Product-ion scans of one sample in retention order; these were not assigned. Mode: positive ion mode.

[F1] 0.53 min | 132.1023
69.073:160 86.098:999 87.102:104

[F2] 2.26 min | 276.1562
86.099:111 107.048:56 117.065:62 143.116:59 188.972:55 189.123:55 204.087:51 213.922:59 216.943:85 232.081:48 234.951:999 235.956:104 252.960:324

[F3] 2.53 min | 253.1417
70.067:67 84.082:74 91.055:47 103.053:52 110.075:40 120.082:345 125.071:45 130.086:49 146.094:54 147.114:64 148.115:42 175.119:39 198.931:140 216.939:170 234.952:999 235.951:71 236.946:78

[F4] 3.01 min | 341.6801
86.098:229 110.072:999 111.074:53 156.077:40 159.076:45 166.062:41 176.081:41 207.089:50 221.104:78 235.082:33 249.098:73 252.111:73 253.093:76 267.108:74 270.117:34 288.108:55 306.121:112 324.131:103

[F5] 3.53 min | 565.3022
86.098:276 120.081:63 141.103:119 155.118:220 158.093:49 175.120:98 183.114:176 200.139:999 201.125:132 201.140:142 202.081:52 228.134:293 229.120:64 249.123:50 272.135:68 306.142:64 474.244:55 561.272:148

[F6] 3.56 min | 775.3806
86.098:57 141.102:88 147.113:57 169.097:109 186.123:999 187.128:130 214.119:563 215.122:62 215.140:62 243.133:103 305.179:59 327.204:199 328.205:54 420.212:125 456.243:50 519.281:80 666.349:78 668.816:95

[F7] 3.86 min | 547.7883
86.098:153 104.054:259 110.071:184 120.082:127 156.076:614 201.068:212 216.100:85 229.067:97 235.119:372 242.149:152 244.093:116 246.091:141 253.128:999 254.129:75 258.106:102 301.115:76 355.232:82 366.212:131

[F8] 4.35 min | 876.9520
86.099:63 187.106:62 226.157:52 252.136:106 279.134:999 280.138:188 286.139:50 323.207:163 351.203:454 352.207:97 378.206:51 399.173:47 629.231:47 629.329:774 630.335:247 631.336:103 742.401:50 875.406:47

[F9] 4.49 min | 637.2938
86.099:55 120.080:83 136.076:134 143.117:65 165.054:98 182.082:137 212.102:54 245.130:59 502.262:57 520.268:95 522.243:79 536.234:999 537.237:431 538.234:100 540.233:64 542.251:309 543.255:66 554.244:138

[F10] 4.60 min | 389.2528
119.079:36 120.080:43 353.246:47 371.255:35 387.233:117 389.251:999

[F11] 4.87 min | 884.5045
86.098:588 120.081:305 231.170:760 233.165:972 261.160:819 374.242:282 668.870:290 669.365:221 703.383:737 703.877:421 704.381:302 712.384:999 712.885:676 713.388:309 754.927:233 760.423:307 818.455:308 818.956:260

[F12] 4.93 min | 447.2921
86.096:17 136.065:16 386.270:17 447.293:999

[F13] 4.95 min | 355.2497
95.085:66 105.071:82 107.086:53 109.103:58 121.102:51 131.086:52 133.101:89 145.099:67 157.101:81 159.117:68 173.133:68 185.132:74 193.121:46 199.148:45 213.164:52 227.180:97 239.180:77 355.246:999

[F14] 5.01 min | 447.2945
159.090:62 262.920:56 271.207:52 445.275:591 447.292:999

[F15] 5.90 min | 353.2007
173.049:58 195.066:68 199.065:43 213.079:235 217.076:46 229.072:63 231.091:338 232.093:65 245.107:44 247.086:89 266.151:42 317.177:46 323.184:44 335.190:409 336.190:55 341.200:48 351.183:80 353.199:999

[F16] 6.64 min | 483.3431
329.200:47 431.160:88 481.325:112 483.346:999

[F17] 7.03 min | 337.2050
128.987:34 222.080:19 225.161:19 319.144:23 319.194:262 326.922:18 335.192:59 337.204:999

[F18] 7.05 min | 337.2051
109.104:33 123.044:28 222.076:25 257.105:29 308.909:31 319.194:236 335.188:38 337.205:999

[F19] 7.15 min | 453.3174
115.037:104 123.082:71 135.118:49 149.132:56 159.117:71 161.133:57 171.116:70 187.147:72 199.148:52 337.206:47 355.211:68 361.274:59 453.316:999

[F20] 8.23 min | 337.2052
131.002:76 140.984:66 143.000:65 146.997:63 157.016:89 174.989:191 176.988:104 183.034:59 184.986:70 185.009:60 189.007:205 191.002:82 198.998:77 199.026:65 203.022:109 319.192:154 335.161:75 337.207:999

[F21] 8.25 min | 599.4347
279.229:32 280.236:15 319.194:216 320.195:37 321.202:14 337.204:999 338.207:185 339.206:29 355.215:131 356.219:24

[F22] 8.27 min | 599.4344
279.232:42 297.243:10 319.193:221 320.200:23 321.200:16 337.204:999 338.209:184 339.210:25 341.196:20 355.213:144 356.216:33

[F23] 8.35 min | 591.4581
293.208:122 321.238:130 589.394:31 591.459:999

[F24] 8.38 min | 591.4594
293.204:102 321.239:81 460.229:50 461.237:80 505.232:64 533.194:42 533.256:494 534.257:159 535.265:48 564.239:43 565.264:46 591.460:999

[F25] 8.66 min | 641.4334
117.090:64 279.233:48 341.206:152 343.222:135 344.224:56 466.241:50 503.242:75 535.271:108 536.275:51 552.276:247 553.271:46 579.266:68 580.270:71 595.286:87 621.261:45 639.276:328 639.395:55 641.434:999

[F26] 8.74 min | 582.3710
87.045:161 559.365:87 582.370:999

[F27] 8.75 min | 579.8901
95.088:855 279.235:783 559.861:999

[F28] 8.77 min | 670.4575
117.091:32 175.131:27 310.282:24 667.439:29 670.456:999

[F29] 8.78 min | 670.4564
117.090:46 667.458:25 670.458:999

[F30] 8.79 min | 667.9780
175.134:992 665.428:999 665.473:602

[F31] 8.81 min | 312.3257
88.078:209 312.327:999

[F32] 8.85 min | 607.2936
87.046:151 223.061:34 307.225:35 355.068:147 547.270:181 548.279:121 588.394:44 588.905:37 604.409:56 605.473:123 607.293:999

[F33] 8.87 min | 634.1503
223.063:367 224.067:248 225.060:355 227.041:296 286.008:206 287.005:215 288.005:230 299.065:336 300.066:262 301.060:463 302.059:274 355.074:205 356.071:535 357.068:900 358.067:688 359.069:394 373.096:235 634.152:999

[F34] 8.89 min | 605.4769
307.225:213 308.222:30 321.237:125 447.216:24 519.272:30 547.270:99 548.272:80 579.295:39 603.409:194 605.475:999

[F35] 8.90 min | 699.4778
117.092:33 306.276:39 355.073:27 389.251:35 633.149:25 699.477:999

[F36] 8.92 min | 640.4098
87.046:134 203.127:24 311.293:33 533.323:22 617.405:55 617.901:48 637.150:26 637.441:38 640.408:999

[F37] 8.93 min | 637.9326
87.045:999 309.279:151 617.409:522 617.908:204 635.151:443 635.417:180 636.143:344

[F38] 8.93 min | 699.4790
117.091:55 175.134:28 447.298:37 699.475:999

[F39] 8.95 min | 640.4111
87.045:109 203.122:31 617.402:58 617.909:32 618.408:33 637.441:49 640.409:999

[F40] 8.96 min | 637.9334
87.045:999 203.127:182 399.232:159 617.409:184 617.901:341 635.144:261 635.400:206

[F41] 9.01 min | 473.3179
171.013:53 249.068:204 305.129:506 306.134:120 361.150:70 361.192:999 362.196:248 363.201:41 417.260:220 418.258:75 471.266:46 471.331:382 473.312:100

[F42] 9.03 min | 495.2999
494.566:105 495.218:47 495.300:999

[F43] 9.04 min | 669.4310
87.047:67 203.126:31 319.209:18 646.429:46 646.930:56 669.432:999

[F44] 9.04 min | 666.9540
87.046:999 203.129:295 341.192:222 646.418:299 646.932:440 663.443:231 663.587:175 664.433:235

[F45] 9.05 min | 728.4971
117.090:36 157.105:22 175.132:27 447.288:19 487.330:19 505.351:20 725.499:115 725.834:185 726.171:100 726.520:41 728.498:999

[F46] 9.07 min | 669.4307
87.046:66 261.172:31 341.197:26 646.417:35 646.927:40 647.432:27 666.518:32 667.124:31 669.431:999

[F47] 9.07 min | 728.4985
117.091:56 175.133:90 587.548:32 725.172:33 725.499:305 725.835:405 726.165:273 726.496:111 726.843:45 728.497:999

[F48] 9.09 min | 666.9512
87.046:999 203.127:450 533.343:638 646.422:586

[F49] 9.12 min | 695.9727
87.045:999 200.121:325 203.128:489 399.232:174 475.290:174 675.449:356 675.953:271 692.464:219 694.453:171

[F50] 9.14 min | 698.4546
87.046:111 167.057:23 203.130:25 223.063:74 225.043:25 281.050:23 285.007:35 297.087:31 299.059:81 300.063:26 341.018:23 355.067:175 359.026:80 371.101:48 429.089:41 675.445:28 675.961:50 698.452:999

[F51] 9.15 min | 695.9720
87.045:999 203.127:235 675.464:202 675.949:171 693.454:274

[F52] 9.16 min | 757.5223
117.092:80 175.132:54 505.335:25 563.376:33 757.520:999

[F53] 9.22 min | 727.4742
87.045:109 704.469:47 704.979:20 707.437:18 725.135:22 725.499:146 725.838:126 727.472:999

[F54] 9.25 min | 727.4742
87.046:118 145.084:15 158.966:20 200.120:18 203.127:26 261.172:14 319.213:15 438.289:14 591.368:14 704.470:18 704.963:33 705.463:18 724.810:25 725.155:25 725.503:84 725.832:159 727.472:999

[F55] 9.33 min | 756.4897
87.046:95 145.084:23 203.129:43 319.212:32 649.425:20 733.495:30 754.500:20 756.493:999

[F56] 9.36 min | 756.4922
87.046:120 200.124:26 203.126:43 233.179:17 261.170:22 341.196:23 733.502:38 733.975:26 756.494:999

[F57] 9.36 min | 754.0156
87.045:999 117.092:216 203.129:276 226.953:164 255.151:200 261.169:138 341.191:164 417.245:172 475.299:128 733.495:190

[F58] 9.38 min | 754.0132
87.045:999 145.087:313 200.119:429 203.128:402 733.496:240

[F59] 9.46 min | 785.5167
87.045:161 203.127:29 226.953:25 475.302:19 762.502:29 763.008:20 782.185:60 783.179:65 783.471:24 785.515:999

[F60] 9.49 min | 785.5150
87.046:95 145.083:17 157.121:17 200.125:21 203.129:95 229.141:17 261.168:27 591.369:25 782.197:35 783.033:24 783.187:35 785.514:999

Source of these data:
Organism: Mus musculus
MS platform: maXis
Preparation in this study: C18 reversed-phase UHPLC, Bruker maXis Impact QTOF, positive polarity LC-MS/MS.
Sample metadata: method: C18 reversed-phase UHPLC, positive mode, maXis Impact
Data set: SEED - Role of type I and type II natural killer T (NKT) cells in NASH (Non-alcoholic steatohepatitis)
